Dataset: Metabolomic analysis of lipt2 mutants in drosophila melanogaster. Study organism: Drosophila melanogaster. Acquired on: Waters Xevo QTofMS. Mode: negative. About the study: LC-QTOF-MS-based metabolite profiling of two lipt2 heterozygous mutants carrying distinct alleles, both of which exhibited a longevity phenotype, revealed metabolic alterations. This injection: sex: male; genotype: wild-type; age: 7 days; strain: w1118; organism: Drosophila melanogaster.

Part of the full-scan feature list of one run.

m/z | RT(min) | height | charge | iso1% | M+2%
217.004 | 0.14 | 9.3e1 | - | - | -
202.989 | 0.18 | 3.5e1 | - | - | -
119.037 | 0.18 | 2.1e1 | - | - | -
118.919 | 0.30 | 2.0e1 | - | - | -
201.025 | 0.32 | 6.2e2 | - | - | -
187.010 | 0.32 | 1.6e2 | - | - | -
189.009 | 0.32 | 3.4e1 | - | - | -
127.001 | 0.33 | 1.5e2 | - | - | -
382.982 | 0.33 | 3.9e1 | - | - | -
142.975 | 0.35 | 1.3e2 | 1 | 6 | -
299.003 | 0.35 | 1.3e2 | - | - | -
336.972 | 0.35 | 1.1e2 | - | - | -
283.029 | 0.35 | 9.8e1 | 1 | 26 | -
478.983 | 0.35 | 7.6e1 | - | - | -
396.979 | 0.35 | 7.2e1 | - | - | -
480.965 | 0.35 | 4.6e1 | - | - | -
141.230 | 0.35 | 1.8e1 | - | - | -
141.016 | 0.36 | 1.0e3 | 1 | 6 | -
156.990 | 0.36 | 1.0e3 | - | - | -
434.950 | 0.36 | 8.2e1 | - | - | -
202.024 | 0.36 | 7.3e1 | - | - | -
320.996 | 0.36 | 7.0e1 | - | - | -
173.105 | 0.36 | 6.0e1 | - | - | -
223.020 | 0.36 | 5.3e1 | - | - | -
271.084 | 0.36 | 3.0e1 | - | - | -
158.991 | 0.37 | 9.9e1 | - | - | -
494.958 | 0.37 | 5.5e1 | - | - | -
403.007 | 0.37 | 2.4e1 | - | - | -
398.984 | 0.37 | 1.8e1 | - | - | -
236.064 | 0.38 | 1.4e2 | - | - | -
252.041 | 0.38 | 8.2e1 | - | - | -
334.037 | 0.38 | 4.7e1 | - | - | -
469.976 | 0.38 | 2.1e1 | - | - | -
154.062 | 0.39 | 7.7e2 | 1 | 9 | -
152.083 | 0.39 | 4.8e2 | 1 | 11 | -
170.047 | 0.40 | 4.8e1 | - | - | -
88.040 | 0.42 | 2.0e2 | - | - | -
124.007 | 0.43 | 1.2e3 | - | - | -
145.061 | 0.43 | 5.1e2 | - | - | -
104.035 | 0.43 | 1.3e2 | - | - | -
89.024 | 0.43 | 1.1e2 | - | - | -
304.071 | 0.43 | 1.0e2 | - | - | -
239.077 | 0.43 | 9.2e1 | - | - | -
131.043 | 0.43 | 8.5e1 | - | - | -
118.051 | 0.43 | 7.7e1 | - | - | -
214.050 | 0.43 | 6.2e1 | - | - | -
284.098 | 0.43 | 6.1e1 | - | - | -
143.034 | 0.43 | 5.2e1 | - | - | -
74.026 | 0.43 | 1.7e1 | - | - | -
179.055 | 0.44 | 5.2e2 | 1 | 8 | -
430.157 | 0.44 | 1.4e2 | - | - | -
101.024 | 0.44 | 9.6e1 | - | - | -
113.025 | 0.44 | 7.8e1 | - | - | -
161.045 | 0.44 | 7.5e1 | - | - | -
298.117 | 0.44 | 3.5e1 | - | - | -
473.163 | 0.44 | 3.5e1 | - | - | -
376.101 | 0.45 | 9.3e2 | 1 | 18 | 4
466.124 | 0.45 | 7.1e2 | 1 | 18 | -
401.130 | 0.45 | 6.5e2 | 1 | 16 | -
718.220 | 0.45 | 4.3e2 | 1 | 27 | -
487.177 | 0.45 | 1.9e2 | 1 | 23 | -
808.240 | 0.45 | 1.2e2 | - | - | -
341.110 | 0.45 | 1.1e2 | - | - | -
71.013 | 0.45 | 1.0e2 | 1 | 6 | -
119.034 | 0.45 | 8.4e1 | - | - | -
506.150 | 0.45 | 5.6e1 | - | - | -
151.060 | 0.45 | 5.3e1 | - | - | -
556.170 | 0.45 | 4.5e1 | - | - | -
753.204 | 0.45 | 4.3e1 | - | - | -
843.228 | 0.45 | 3.9e1 | - | - | -
181.072 | 0.45 | 3.7e1 | - | - | -
387.114 | 0.46 | 1.2e2 | - | - | -
164.039 | 0.46 | 8.2e1 | - | - | -
114.055 | 0.47 | 5.0e2 | 1 | 10 | -
456.175 | 0.47 | 1.6e2 | 1 | 23 | -
901.293 | 0.47 | 2.7e1 | - | - | -
307.075 | 0.49 | 3.6e1 | - | - | -
482.131 | 0.50 | 1.2e2 | - | - | -
584.199 | 0.50 | 5.9e1 | - | - | -
559.170 | 0.50 | 5.3e1 | - | - | -
297.121 | 0.50 | 4.4e1 | - | - | -
320.075 | 0.50 | 3.9e1 | - | - | -
99.010 | 0.50 | 3.8e1 | - | - | -
112.991 | 0.50 | 2.1e1 | - | - | -
323.081 | 0.51 | 5.2e1 | - | - | -
226.999 | 0.51 | 3.0e1 | - | - | -
140.012 | 0.52 | 3.3e2 | - | - | -
242.079 | 0.52 | 2.5e2 | - | - | -
116.072 | 0.52 | 6.7e1 | - | - | -
78.960 | 0.52 | 6.7e1 | - | - | -
228.063 | 0.52 | 6.2e1 | - | - | -
168.044 | 0.54 | 2.0e2 | - | - | -
202.995 | 0.59 | 1.8e1 | - | - | -
148.043 | 0.60 | 6.4e1 | - | - | -
156.990 | 0.61 | 6.5e1 | - | - | -
141.017 | 0.63 | 1.2e2 | - | - | -
376.103 | 0.68 | 2.1e1 | - | - | -
180.066 | 0.70 | 2.1e2 | - | - | -
217.003 | 0.71 | 8.1e1 | - | - | -
127.002 | 0.72 | 4.4e1 | - | - | -
202.986 | 0.75 | 3.4e1 | - | - | -
78.960 | 0.79 | 4.6e1 | - | - | -
253.072 | 0.80 | 7.5e2 | 1 | 8 | -
761.229 | 0.80 | 2.4e1 | - | - | -
130.087 | 0.81 | 1.3e2 | 1 | 10 | -
275.054 | 0.81 | 4.1e1 | - | - | -
96.969 | 0.81 | 2.1e1 | - | - | -
146.045 | 0.86 | 1.9e3 | 1 | 8 | -
102.056 | 0.86 | 7.0e1 | 1 | 7 | -
293.100 | 0.86 | 3.2e1 | - | - | -
128.036 | 0.87 | 2.1e2 | 1 | 9 | -
146.261 | 0.87 | 5.3e1 | - | - | -
331.052 | 0.87 | 3.5e1 | - | - | -
118.917 | 0.87 | 1.8e1 | - | - | -
132.030 | 0.88 | 7.7e2 | 1 | 6 | -
301.063 | 0.88 | 2.8e1 | - | - | -
115.003 | 0.89 | 2.6e1 | - | - | -
148.055 | 0.89 | 2.6e1 | - | - | -
301.068 | 0.89 | 2.3e1 | - | - | -
88.042 | 0.91 | 4.2e1 | - | - | -
127.003 | 0.98 | 2.6e1 | - | - | -
165.039 | 1.01 | 2.5e1 | - | - | -
149.045 | 1.01 | 2.4e1 | - | - | -
277.060 | 1.01 | 2.1e1 | - | - | -
195.050 | 1.02 | 5.1e3 | - | - | -
196.057 | 1.02 | 4.3e2 | - | - | -
391.110 | 1.02 | 4.1e2 | 1 | 17 | -
197.055 | 1.02 | 1.2e2 | - | - | -
195.298 | 1.03 | 5.3e2 | - | - | -
193.035 | 1.03 | 2.7e2 | 1 | 6 | -
293.030 | 1.03 | 2.6e2 | - | - | -
176.937 | 1.03 | 1.8e2 | - | - | -
78.959 | 1.03 | 1.4e2 | - | - | -
292.926 | 1.03 | 1.1e2 | - | - | -
129.020 | 1.03 | 1.1e2 | - | - | -
389.095 | 1.03 | 5.3e1 | - | - | -
315.007 | 1.03 | 1.9e1 | - | - | -
96.970 | 1.06 | 8.6e2 | - | - | -
134.943 | 1.06 | 6.1e1 | - | - | -
177.042 | 1.06 | 3.6e1 | - | - | -
183.016 | 1.07 | 1.8e2 | - | - | -
70.947 | 1.07 | 6.4e1 | - | - | -
200.099 | 1.07 | 3.3e1 | - | - | -
103.004 | 1.07 | 2.1e1 | - | - | -
72.945 | 1.08 | 5.7e1 | - | - | -
202.100 | 1.08 | 1.7e1 | - | - | -
132.946 | 1.09 | 1.1e2 | - | - | -
253.073 | 1.09 | 1.8e1 | - | - | -
357.001 | 1.14 | 4.3e1 | - | - | -
387.078 | 1.14 | 2.8e1 | - | - | -
259.022 | 1.15 | 2.9e2 | - | - | -
387.073 | 1.15 | 3.7e1 | - | - | -
112.988 | 1.16 | 4.6e1 | - | - | -
455.079 | 1.16 | 3.5e1 | - | - | -
175.026 | 1.16 | 2.3e1 | - | - | -
135.029 | 1.16 | 2.3e1 | - | - | -
99.009 | 1.17 | 1.3e2 | 1 | 5 | -
142.996 | 1.17 | 2.9e1 | - | - | -
226.997 | 1.19 | 7.3e2 | 1 | 9 | 37
173.009 | 1.19 | 1.8e2 | 1 | 9 | -
208.984 | 1.19 | 7.9e1 | - | - | -
111.009 | 1.19 | 4.3e1 | - | - | -
191.020 | 1.20 | 9.3e1 | - | - | -
111.011 | 1.20 | 3.5e1 | - | - | -
208.988 | 1.22 | 6.8e1 | - | - | -
260.026 | 1.22 | 2.2e1 | - | - | -
445.053 | 1.23 | 4.8e1 | - | - | -
289.033 | 1.26 | 3.1e1 | - | - | -
80.918 | 1.28 | 7.1e1 | - | - | -
78.921 | 1.28 | 5.4e1 | - | - | -
291.999 | 1.28 | 3.7e1 | - | - | -
202.991 | 1.28 | 2.0e1 | - | - | -
343.022 | 1.29 | 3.6e1 | - | - | -
171.006 | 1.30 | 5.4e2 | - | - | -
193.035 | 1.30 | 3.5e2 | - | - | -
103.003 | 1.30 | 8.3e1 | - | - | -
78.960 | 1.31 | 3.4e1 | - | - | -
119.035 | 1.33 | 3.1e1 | - | - | -
202.987 | 1.40 | 3.5e1 | - | - | -
89.024 | 1.41 | 1.5e2 | - | - | -
184.001 | 1.45 | 2.4e1 | - | - | -
184.006 | 1.48 | 2.4e1 | - | - | -
179.058 | 1.49 | 2.2e1 | - | - | -
217.004 | 1.52 | 8.3e1 | - | - | -
259.019 | 1.54 | 3.1e1 | - | - | -
173.096 | 1.57 | 4.7e1 | - | - | -
174.099 | 1.58 | 5.9e2 | - | - | -
164.071 | 1.58 | 9.3e1 | - | - | -
118.918 | 1.58 | 4.5e1 | - | - | -
168.991 | 1.59 | 3.1e1 | - | - | -
127.002 | 1.64 | 4.8e1 | - | - | -
119.035 | 1.69 | 3.0e1 | - | - | -
112.988 | 1.71 | 1.8e1 | - | - | -
112.985 | 1.72 | 2.3e1 | - | - | -
202.989 | 1.76 | 3.0e1 | - | - | -
128.035 | 1.78 | 7.6e1 | - | - | -
202.985 | 1.83 | 2.8e1 | - | - | -
142.974 | 2.05 | 1.8e1 | - | - | -
156.987 | 2.12 | 4.5e1 | - | - | -
156.990 | 2.18 | 4.7e1 | - | - | -
